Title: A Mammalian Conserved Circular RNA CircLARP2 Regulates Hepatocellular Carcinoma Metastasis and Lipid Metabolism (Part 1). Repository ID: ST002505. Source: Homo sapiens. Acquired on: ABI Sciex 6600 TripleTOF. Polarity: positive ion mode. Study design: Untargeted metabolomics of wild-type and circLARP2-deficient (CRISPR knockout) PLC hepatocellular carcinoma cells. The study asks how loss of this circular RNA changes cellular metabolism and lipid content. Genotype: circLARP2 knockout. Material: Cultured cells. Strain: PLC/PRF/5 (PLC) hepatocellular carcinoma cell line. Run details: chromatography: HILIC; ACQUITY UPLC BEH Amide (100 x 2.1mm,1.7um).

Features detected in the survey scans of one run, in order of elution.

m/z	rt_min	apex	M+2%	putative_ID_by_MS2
864.8358	18.22	5.4e8	24	C55H106O5 [M+NH4]+
537.5232	18.22	1.7e8	8
892.8650	18.22	1.6e8	12
869.7915	18.22	1.0e8	20
916.8674	18.22	9.8e7	-	C59H110O5 [M+NH4]+
847.8096	18.22	6.7e7	20	C55H107O5+
565.5543	18.22	7.3e8	9
838.8204	18.22	1.5e8	18	C53H104O5 [M+NH4]+
843.7758	18.22	3.2e7	19
687.6270	18.27	1.7e8	-	C45H83O4+
991.8647	18.27	4.9e7	23	C63H116NaO6+
986.9084	18.28	7.5e8	36	TG 60:3, C63H116O6 [M+NH4]+
1012.9246	18.28	1.1e8	-	TG 62:4, C65H118O6 [M+NH4]+
1014.9379	18.28	1.0e8	24
960.8927	18.29	9.2e8	28	TG 58:2, C61H114O6 [M+NH4]+
661.6115	18.29	1.4e8	15
934.8774	18.30	5.0e8	24
965.8491	18.30	6.3e7	20	C61H114NaO6+
633.5805	18.30	3.6e7	-	C41H77O4+
878.8522	18.30	3.3e7	28
579.5701	18.30	3.2e7	9
689.6397	18.30	2.9e7	10
908.8618	18.32	1.0e8	20	TG 54:0, C57H110O6 [M+NH4]+
635.5965	18.32	4.5e7	9	C41H79O4+
605.5856	18.32	4.1e7	10
939.8334	18.32	3.6e7	25
1000.9249	18.36	9.5e7	46	TG 61:3, C64H118O6 [M+NH4]+
755.6660	18.37	4.7e7	16
974.9090	18.38	1.3e8	29	TG 59:2, C62H116O6 [M+NH4]+
1457.3729	18.38	4.1e7	65
750.7106	18.39	7.0e7	21	CE 24:2, C51H88O2 [M+NH4]+
369.3507	18.40	1.1e9	4	C27H45+
948.8929	18.40	7.8e7	28	TG 57:1, C60H114O6 [M+NH4]+
724.6950	18.40	7.5e7	14	CE 22:1, C49H86O2 [M+NH4]+
1431.3573	18.40	6.1e7	64
645.6166	18.40	4.5e7	-
729.6504	18.40	4.5e7	15
563.5388	18.40	3.4e7	-
619.6010	18.41	2.0e8	12
918.8831	18.41	7.6e7	-
944.8988	18.41	3.1e7	-
892.8672	18.43	1.2e8	25	C57H114NO5+
565.5544	18.43	8.5e7	9
537.5232	18.43	3.0e7	9	C35H69O3+
593.5855	18.44	1.2e8	10
866.8516	18.44	4.7e7	22
649.5902	18.45	1.8e8	12
948.8713	18.45	6.6e7	26
1014.9400	18.46	3.6e8	43	TG 62:3, C65H120O6 [M+NH4]+
623.5750	18.46	5.6e7	11
1042.9695	18.46	4.6e7	32
1019.8960	18.46	3.1e7	25	C65H120O6 [M+Na]+
715.6583	18.47	6.2e7	18	C47H88O5 [M+H-H2O]+
1040.9556	18.47	3.2e7	-
988.9240	18.50	7.9e8	32	TG 60:2, C63H118O6 [M+NH4]+
689.6428	18.50	1.7e8	16
603.5335	18.50	5.6e7	-	C39H71O4+
993.8807	18.50	5.3e7	27	C63H118NaO6+
962.9085	18.51	6.0e8	26	TG 58:1, C61H116O6 [M+NH4]+
936.8933	18.51	1.4e8	22
663.6275	18.51	8.7e7	11
577.5179	18.51	6.9e7	-	C37H69O4+
967.8649	18.52	4.6e7	28	C61H116NaO6+
1002.9403	18.57	7.8e7	40	TG 61:2, C64H120O6 [M+NH4]+
976.9245	18.60	7.3e7	25	TG 59:1, C62H118O6 [M+NH4]+
946.9144	18.60	4.2e7	-	C61H120NO5+
647.6323	18.61	9.7e7	13
920.8986	18.61	6.0e7	26	C59H114O5 [M+NH4]+
783.6971	18.61	2.9e7	19
757.6816	18.62	5.9e7	16
778.7419	18.62	5.3e7	27
621.6167	18.62	4.6e7	9
1513.4358	18.62	2.8e7	67
369.3507	18.63	1.4e9	4	C27H45+
752.7261	18.63	1.3e8	15	CE 24:1, C51H90O2 [M+NH4]+
1042.9715	18.63	6.2e7	-	C67H128NO6+
1104.0437	18.63	3.6e7	36
649.5904	18.63	3.2e7	-
1487.4197	18.65	1.0e8	72
1016.9556	18.67	3.2e8	33	TG 62:2, C65H122O6 [M+NH4]+
1044.9831	18.67	4.5e7	26
990.9397	18.68	3.1e8	29	TG 60:1, C63H120O6 [M+NH4]+
717.6739	18.68	5.6e7	14
691.6583	18.68	4.0e7	13
964.9244	18.69	8.4e7	24	TG 58:0, C61H118O6 [M+NH4]+
383.3664	18.71	3.1e7	6	C28H47+
675.6634	18.79	4.9e7	15
948.9298	18.79	4.0e7	32	C61H122NO5+
649.6479	18.82	4.9e7	12
1044.9870	18.84	8.2e7	35
1018.9713	18.85	9.4e7	29	TG 62:1, C65H124O6 [M+NH4]+
780.7574	18.85	6.9e7	19
1543.4824	18.85	5.7e7	71
785.7128	18.85	5.1e7	18
369.3506	18.89	7.6e8	4	C27H45+
1517.4666	18.89	4.3e7	70
1491.4509	18.90	3.7e7	63
383.3663	18.94	3.5e7	5	C28H47+
369.3509	19.10	1.7e8	4	C27H45+
